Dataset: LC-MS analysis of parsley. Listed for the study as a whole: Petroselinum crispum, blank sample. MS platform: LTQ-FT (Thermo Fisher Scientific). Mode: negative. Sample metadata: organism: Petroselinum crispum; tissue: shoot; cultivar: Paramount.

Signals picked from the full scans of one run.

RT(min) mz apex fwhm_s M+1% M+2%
43.39 415.1610 8.1e4 22 16 -
43.39 829.2775 5.6e4 13 41 -
43.39 473.1665 5.3e4 15 18 -
43.39 513.2555 4.9e4 20 - -
43.39 685.2713 4.1e4 31 35 -
43.39 1044.3369 3.6e4 29 70 18
43.39 725.2678 3.1e4 18 46 -
43.39 665.3028 2.9e4 20 31 -
43.43 769.2561 6.4e4 20 35 -
43.43 821.3453 6.3e4 16 36 -
43.43 741.1884 4.7e4 15 33 -
43.43 829.3139 4.3e4 18 49 -
43.43 569.2244 3.0e4 15 36 -
43.43 773.2888 2.4e4 24 34 -
43.47 917.4040 3.1e4 13 40 -
43.50 355.1035 1.1e5 22 - -
43.50 619.1881 7.0e4 16 30 -
43.50 569.2455 6.0e4 13 27 -
43.50 453.1979 5.5e4 18 - -
43.50 809.3095 4.3e4 13 40 -
43.50 545.2245 4.0e4 13 21 -
43.50 377.1818 2.8e4 18 - -
43.50 895.4185 2.8e4 16 50 -
43.50 855.3304 2.6e4 13 51 -
43.50 687.2872 2.4e4 16 32 -
43.50 741.3009 2.3e4 27 33 -
43.54 361.1504 5.1e4 20 17 -
43.54 849.3592 4.5e4 14 37 -
43.54 853.2780 2.1e4 14 - -
43.54 787.2671 2.1e4 25 - -
43.58 613.2138 1.1e5 16 30 -
43.58 717.2611 7.5e4 16 30 -
43.58 901.2995 7.4e4 14 46 17
43.58 1074.3478 7.1e4 11 57 17
43.58 923.3202 3.7e4 14 40 -
43.58 691.2457 3.5e4 18 34 -
43.58 819.3297 2.7e4 29 58 -
43.58 401.1090 2.5e4 20 - -
43.58 451.1823 2.3e4 14 - -
43.62 497.1666 1.0e5 20 26 -
43.62 699.1793 8.4e4 14 25 -
43.62 545.1880 6.4e4 16 29 -
43.62 373.1504 3.3e4 16 - -
43.62 547.1132 3.0e4 20 - -
43.62 875.2981 2.4e4 11 53 -
43.62 683.2556 2.2e4 16 37 -
43.66 535.1822 2.8e4 18 21 -
43.69 393.1767 5.2e4 39 18 -
43.69 349.1868 3.2e4 37 - -
43.69 1088.3267 3.2e4 14 56 -
43.73 565.1928 1.1e5 15 29 -
43.73 501.2344 3.3e4 15 24 -
43.73 737.2521 2.4e4 15 34 -
43.77 688.2242 8.9e4 17 29 -
43.77 633.2402 4.4e4 17 30 -
43.77 1032.3011 4.2e4 15 58 21
43.77 1076.2916 3.4e4 15 48 -
43.77 433.2079 2.4e4 15 - -
43.77 715.3758 2.3e4 13 - -
43.80 857.4033 6.9e4 15 46 -
43.80 299.0786 4.9e4 22 15 -
43.80 343.0684 4.2e4 22 17 -
43.80 673.2360 4.1e4 15 33 -
43.80 657.2031 2.6e4 17 31 -
43.80 687.1438 2.3e4 17 30 -
43.80 571.2610 2.3e4 22 39 -
43.80 433.1142 2.2e4 15 - -
43.83 417.2130 8.0e4 15 18 -
43.83 718.2350 3.8e4 15 41 -
43.83 1062.3127 3.5e4 11 41 17
43.83 583.3336 3.2e4 39 33 -
43.83 431.1559 3.1e4 17 25 -
43.83 551.2711 2.3e4 21 - -
43.87 441.1977 5.4e4 15 17 -
43.87 927.3513 2.1e4 13 38 -
43.91 467.1196 5.2e4 15 25 -
43.91 514.1865 2.5e4 26 - -
43.98 609.2190 3.2e4 30 - -
43.98 547.1674 2.3e4 15 - -
43.98 607.2609 2.2e4 15 - -
44.05 945.4192 3.9e4 26 38 -
44.05 725.2674 3.1e4 20 43 -
44.09 761.2660 5.8e4 32 38 -
44.09 755.1827 3.6e4 15 36 -
44.09 859.4190 3.6e4 15 44 -
44.09 693.2507 3.3e4 17 31 25
44.09 483.2085 3.3e4 22 25 -
44.09 275.0674 3.3e4 34 17 -
44.09 1069.3057 2.9e4 28 46 -
44.09 547.2034 2.4e4 17 19 -
44.12 417.1767 1.2e5 27 17 -
44.12 709.2724 5.4e4 31 37 -
44.12 373.1867 5.0e4 21 19 -
44.12 695.1459 4.0e4 19 32 -
44.12 871.3825 3.4e4 15 34 -
44.12 1129.3852 2.7e4 13 58 -
44.12 475.1821 2.2e4 26 - -
44.16 419.1923 1.2e5 26 23 -
44.16 835.3613 5.5e4 17 43 -
44.16 383.1347 4.1e4 19 21 -
44.16 1093.3638 3.5e4 17 62 18
44.16 723.1409 3.5e4 25 29 -
44.16 877.2985 3.4e4 17 42 -
44.16 587.1983 2.7e4 21 32 -
44.20 1019.4572 2.7e4 24 - -
44.20 631.2251 2.5e4 17 30 -
44.20 1351.3676 2.2e4 17 54 -
44.23 613.2502 4.6e4 11 25 -
44.23 905.3671 4.6e4 17 55 12
44.23 651.2670 4.5e4 19 30 -
44.23 361.1504 4.2e4 21 19 -
44.23 465.1980 4.0e4 19 24 -
44.23 1163.3691 3.0e4 15 51 -
44.27 603.1569 6.3e4 21 27 -
44.27 697.2722 3.0e4 17 30 -
44.27 550.1779 2.8e4 15 - -
44.27 881.3662 2.7e4 15 49 -
44.27 849.3409 2.3e4 25 44 -
44.27 951.3719 2.3e4 10 - -
44.27 463.0885 2.2e4 14 - -
44.31 678.1496 1.2e5 18 - -
44.31 615.1930 3.5e4 24 - -
44.31 736.1916 3.0e4 20 50 -
44.31 477.1979 2.8e4 20 - -
44.31 413.1454 2.2e4 20 - -
44.34 597.2402 4.8e4 18 27 -
44.34 881.4023 4.4e4 14 48 -
44.34 927.4088 3.0e4 12 46 -
44.34 855.3875 2.4e4 42 40 -
44.37 463.2187 5.4e4 16 22 -
44.37 943.4027 2.8e4 40 51 -
44.40 921.4348 8.7e4 14 41 9
44.40 679.1528 4.2e4 18 - -
44.40 461.2393 3.9e4 17 - -
44.40 559.1668 2.9e4 22 28 -
44.40 549.2457 2.6e4 13 - -
44.40 779.3235 2.5e4 11 51 19
44.40 690.9605 2.3e4 12 - -
44.43 589.2502 1.0e5 15 31 -
44.43 687.2137 9.5e4 13 33 -
44.43 566.2453 6.1e4 13 29 -
44.43 919.4190 6.0e4 11 31 -
44.43 415.1610 4.7e4 19 21 -
44.43 729.3912 3.7e4 30 - -
44.43 637.2718 3.5e4 11 26 -
44.43 869.4025 3.3e4 15 40 -
44.43 539.2266 2.9e4 13 29 44
44.43 715.2457 2.8e4 22 41 -
44.43 614.1917 2.5e4 41 - -
44.46 935.4141 3.5e4 13 48 -
44.46 917.4030 2.8e4 13 35 -
44.50 815.2041 1.1e5 13 42 -
44.50 457.1715 4.3e4 13 22 -
44.50 614.1990 2.2e4 8 - -
44.53 697.3649 5.0e4 45 38 -
44.53 613.2137 3.6e4 14 33 -
44.53 635.1254 3.1e4 16 35 -
44.56 629.1723 9.1e4 18 27 9
44.56 769.3861 3.2e4 18 40 -
44.56 509.1302 2.9e4 18 - -
44.56 761.3452 2.2e4 10 - -
44.56 695.3494 2.2e4 36 - -
44.59 487.1822 9.6e4 18 25 -
44.59 811.3600 4.9e4 14 40 -
44.59 813.3763 4.9e4 12 36 -
44.59 883.3814 4.8e4 10 50 -
44.59 727.3753 2.9e4 12 29 -
44.59 671.2664 2.2e4 12 - -
44.63 762.2249 7.1e4 14 42 -
44.63 458.1878 4.8e4 12 15 -
44.63 905.3306 4.5e4 10 48 -
44.63 485.1666 3.8e4 14 19 -
44.63 693.2773 3.0e4 31 - -
44.63 431.1690 2.9e4 14 - -
44.63 501.2344 2.8e4 30 29 -
44.63 529.2139 2.1e4 12 - -
44.67 743.3160 2.1e4 12 - -
44.70 431.0985 8.6e4 12 23 -
44.70 593.2816 3.7e4 34 33 -
44.70 1017.4406 3.6e4 12 41 -
44.70 547.2037 3.4e4 12 26 -
44.73 761.3245 4.9e4 12 - -
44.73 453.1404 4.1e4 12 - -
44.73 565.1564 4.1e4 15 28 -
44.73 494.1518 3.3e4 14 - -
44.73 611.1615 3.2e4 12 - -
44.73 919.3466 2.3e4 19 34 -
44.73 847.3248 2.3e4 14 - -
44.77 431.1562 1.2e5 14 - -
44.77 933.3251 4.7e4 10 45 -
44.77 561.1827 4.5e4 17 24 -
44.77 1019.4569 4.3e4 17 45 -
44.77 863.2617 4.2e4 10 36 -
44.77 565.1778 3.7e4 21 - -
44.77 699.3810 3.2e4 19 34 -
44.77 839.2980 2.7e4 19 - -
44.77 549.2192 2.6e4 17 - -
44.77 947.3404 2.3e4 12 - -
44.80 913.2624 1.2e5 10 40 -
44.80 779.2347 1.2e5 17 42 8
